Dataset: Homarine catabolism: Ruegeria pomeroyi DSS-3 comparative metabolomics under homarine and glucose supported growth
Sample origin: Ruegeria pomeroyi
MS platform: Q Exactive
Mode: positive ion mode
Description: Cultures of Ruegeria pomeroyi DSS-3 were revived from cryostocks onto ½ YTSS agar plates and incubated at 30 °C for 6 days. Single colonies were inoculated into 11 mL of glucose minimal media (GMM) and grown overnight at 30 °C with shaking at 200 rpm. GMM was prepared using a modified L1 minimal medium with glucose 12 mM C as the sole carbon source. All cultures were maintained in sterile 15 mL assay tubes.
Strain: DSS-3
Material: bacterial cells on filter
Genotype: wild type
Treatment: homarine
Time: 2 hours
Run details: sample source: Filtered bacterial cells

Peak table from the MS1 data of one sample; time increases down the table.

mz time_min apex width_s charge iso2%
81.0454 8.16 9.5e4 6 - -
138.0914 8.16 6.4e4 6 - -
116.9849 8.16 4.5e4 23 - -
605.7444 8.16 4.0e4 20 - -
607.7419 8.16 3.2e4 18 - -
504.7953 8.16 1.7e4 26 - -
312.8880 8.17 3.5e4 20 - -
603.7464 8.17 3.3e4 19 - -
506.7938 8.17 3.3e4 17 - -
317.8435 8.17 2.4e4 29 - -
608.7014 8.17 2.4e4 21 - -
152.0707 8.17 2.3e4 23 - -
308.8920 8.17 2.0e4 15 - -
158.0813 8.21 1.4e5 30 - -
511.7492 8.21 3.2e4 25 - -
508.7918 8.21 3.1e4 18 - -
310.8901 8.21 3.1e4 23 - -
227.9805 8.21 2.2e4 34 - -
144.0656 8.23 3.0e4 29 - -
315.8455 8.23 2.6e4 29 - -
142.1170 8.23 2.0e4 40 - -
128.0821 8.24 1.8e5 7 - -
124.0872 8.24 1.8e5 4 - -
199.0378 8.24 1.7e5 31 - -
88.0512 8.24 1.7e5 4 - -
126.0665 8.24 1.7e5 4 - -
197.0398 8.24 1.7e5 35 - -
114.0666 8.24 1.6e5 4 - -
115.0870 8.24 1.6e5 5 - -
84.0563 8.24 1.5e5 4 - -
113.0713 8.24 1.5e5 4 - -
131.0818 8.24 1.5e5 6 - -
100.0511 8.24 1.4e5 4 - -
89.0352 8.24 1.4e5 4 - -
141.0772 8.24 1.4e5 6 - -
154.0977 8.24 1.3e5 7 - -
156.0770 8.24 1.2e5 5 - -
126.1029 8.24 1.2e5 5 - -
69.0455 8.24 1.1e5 4 - -
127.0869 8.24 1.1e5 4 - -
169.1086 8.24 1.1e5 5 - -
103.0508 8.24 1.1e5 5 - -
145.0973 8.24 9.9e4 4 - -
129.0661 8.24 9.8e4 4 - -
125.0824 8.24 9.2e4 4 - -
142.0803 8.24 9.2e4 4 - -
176.1396 8.24 9.1e4 4 - -
130.0614 8.24 9.1e4 4 - -
117.0488 8.24 8.8e4 4 - -
100.0875 8.24 8.8e4 5 - -
151.0975 8.24 8.7e4 4 - -
122.0716 8.24 8.7e4 4 - -
182.1537 8.24 8.4e4 6 - -
268.1043 8.24 7.3e4 4 - -
127.0617 8.24 7.0e4 4 - -
99.0922 8.24 7.0e4 4 - -
143.0816 8.24 6.8e4 5 - -
125.0712 8.24 6.8e4 4 - -
113.0462 8.24 6.7e4 4 - -
141.0660 8.24 6.5e4 5 - -
142.0613 8.24 6.1e4 11 - -
76.0764 8.24 6.1e4 4 - -
129.1025 8.24 5.9e4 4 - -
115.0506 8.24 5.9e4 4 - -
133.0610 8.24 5.6e4 5 - -
117.1139 8.24 5.5e4 33 - -
105.0666 8.24 5.4e4 5 - -
152.0820 8.24 5.3e4 5 - -
127.0505 8.24 5.2e4 4 - -
172.1088 8.24 5.0e4 5 - -
199.1272 8.24 4.5e4 4 - -
168.0770 8.24 4.3e4 8 - -
119.0828 8.24 3.6e4 4 - -
162.0762 8.24 3.5e4 64 - -
206.1033 8.24 3.1e4 7 - -
173.0923 8.24 3.1e4 8 - -
164.0928 8.24 2.8e4 4 - -
72.0451 8.24 2.2e4 54 - -
139.0867 8.24 2.1e4 16 - -
108.0563 8.24 2.0e4 39 - -
153.0660 8.24 1.8e4 20 - -
81.0454 8.26 1.1e5 9 - -
615.6545 8.26 1.8e4 22 - -
391.9608 8.27 2.1e4 50 - -
123.1000 8.29 1.5e5 7 1 -
176.1112 8.29 5.4e4 25 - -
124.0409 8.29 2.1e4 27 - -
320.8009 8.31 1.7e4 32 - -
112.0509 8.32 1.6e5 8 - -
135.0846 8.32 5.2e4 10 - -
159.0765 8.39 4.8e4 20 - -
138.0914 8.41 6.7e4 11 - -
102.0554 8.41 6.5e4 20 - -
126.0528 8.41 1.8e4 40 - -
420.3320 8.41 1.7e4 36 - -
113.0349 8.42 1.8e4 27 - -
126.1366 8.44 1.4e5 4 - -
137.1075 8.47 1.9e4 59 - -
173.1286 8.47 1.8e4 43 - -
213.0939 8.47 1.7e4 39 - -
167.9220 8.49 4.1e4 49 - -
183.1857 8.49 2.2e4 35 - -
225.9825 8.49 1.9e4 43 - -
337.9831 8.51 5.4e4 24 - -
241.9602 8.51 2.0e4 33 - -
165.9240 8.52 4.3e4 28 - -
142.0801 8.52 2.8e4 10 - -
172.1333 8.54 2.5e4 22 - -
257.1499 8.54 2.1e4 49 - -
105.0679 8.54 2.0e4 12 - -
383.3995 8.54 1.9e4 11 - -
135.0441 8.55 5.5e4 15 - -
335.9852 8.55 5.5e4 21 - -
145.9856 8.55 4.6e4 40 - -
142.8694 8.55 4.1e4 26 - -
176.0708 8.55 4.0e4 17 - -
266.0748 8.57 1.0e5 15 - -
140.8714 8.57 4.2e4 28 - -
103.0507 8.57 1.7e4 13 - -
124.8976 8.58 1.8e5 35 - -
126.8955 8.58 1.8e5 27 - -
60.0582 8.58 1.2e5 23 - -
439.8912 8.58 3.0e4 16 - -
422.8444 8.58 1.8e4 9 - -
316.1883 8.60 4.7e4 18 - -
474.8938 8.60 1.8e4 29 - -
155.1180 8.60 1.6e4 44 - -
128.9537 8.62 5.4e4 11 - -
62.9825 8.62 3.7e4 15 - -
302.1463 8.62 2.4e4 10 - -
278.2026 8.62 1.7e4 6 - -
97.9919 8.63 6.8e4 84 - -
139.0503 8.65 1.5e5 37 1 18
289.1507 8.65 1.2e5 23 - -
131.1626 8.65 9.6e4 33 - -
398.1396 8.65 7.5e4 8 - -
180.0445 8.65 5.4e4 39 - -
182.0481 8.65 2.4e4 14 - -
105.0679 8.65 2.2e4 21 - -
166.0865 8.66 2.7e4 21 - -
218.9365 8.66 2.0e4 11 - -
179.1261 8.66 1.8e4 45 - -
121.0400 8.66 1.8e4 12 - -
89.1079 8.66 1.7e4 16 - -
112.0621 8.68 1.1e5 14 - -
176.0391 8.68 7.5e4 15 - -
224.1282 8.68 5.0e4 18 - -
97.0402 8.68 4.8e4 70 - -
120.0559 8.68 3.8e4 8 - -
278.9032 8.68 2.6e4 9 - -
188.1283 8.68 2.0e4 77 - -
108.0579 8.68 1.7e4 39 - -
139.0180 8.70 1.8e5 101 - -
80.9484 8.70 7.9e4 5 - -
208.1333 8.70 7.7e4 16 - -
128.1434 8.70 4.2e4 12 - -
212.0740 8.70 3.9e4 5 - -
236.0730 8.70 3.3e4 38 - -
445.1653 8.70 3.1e4 11 - -
186.1852 8.70 2.7e4 15 - -
259.1209 8.70 2.6e4 15 - -
153.0602 8.70 2.1e4 16 - -
213.1070 8.71 7.8e4 14 - -
138.9689 8.71 5.8e4 49 - -
79.1254 8.71 4.5e4 18 - -
400.8874 8.71 3.3e4 29 - -
60.0673 8.71 3.0e4 16 - -
210.0585 8.71 2.2e4 26 - -
290.1539 8.71 2.1e4 13 - -
259.1476 8.71 2.1e4 24 - -
352.2595 8.71 2.1e4 66 - -
173.1285 8.71 2.0e4 9 - -
136.9710 8.73 5.7e4 52 - -
96.0449 8.73 5.6e4 20 - -
195.0083 8.73 4.4e4 15 - -
166.0646 8.73 4.3e4 42 - -
120.0658 8.73 2.9e4 50 - -
280.1833 8.73 2.8e4 16 - -
87.0640 8.73 2.2e4 22 - -
95.0190 8.73 2.1e4 6 - -
193.1337 8.73 2.0e4 6 - -
244.2637 8.73 1.8e4 30 - -
140.9592 8.73 1.7e4 16 - -
60.0582 8.74 1.4e5 14 - -
199.0181 8.74 8.5e4 12 - -
156.0381 8.74 8.2e4 13 - -
75.1005 8.74 6.1e4 199 - -
178.0331 8.74 4.2e4 14 - -
347.0569 8.74 3.8e4 9 - -
176.0328 8.74 3.7e4 15 - -
388.1238 8.74 3.2e4 15 - -
639.1764 8.74 2.6e4 8 - -
243.2068 8.74 2.4e4 34 - -
199.1806 8.74 2.3e4 15 - -
309.1009 8.76 1.6e5 11 - -
196.0808 8.76 6.8e4 12 - -
174.0389 8.76 5.6e4 13 - -
198.1853 8.76 3.9e4 12 - -
102.0343 8.76 2.9e4 6 - -
124.0413 8.76 2.7e4 15 - -
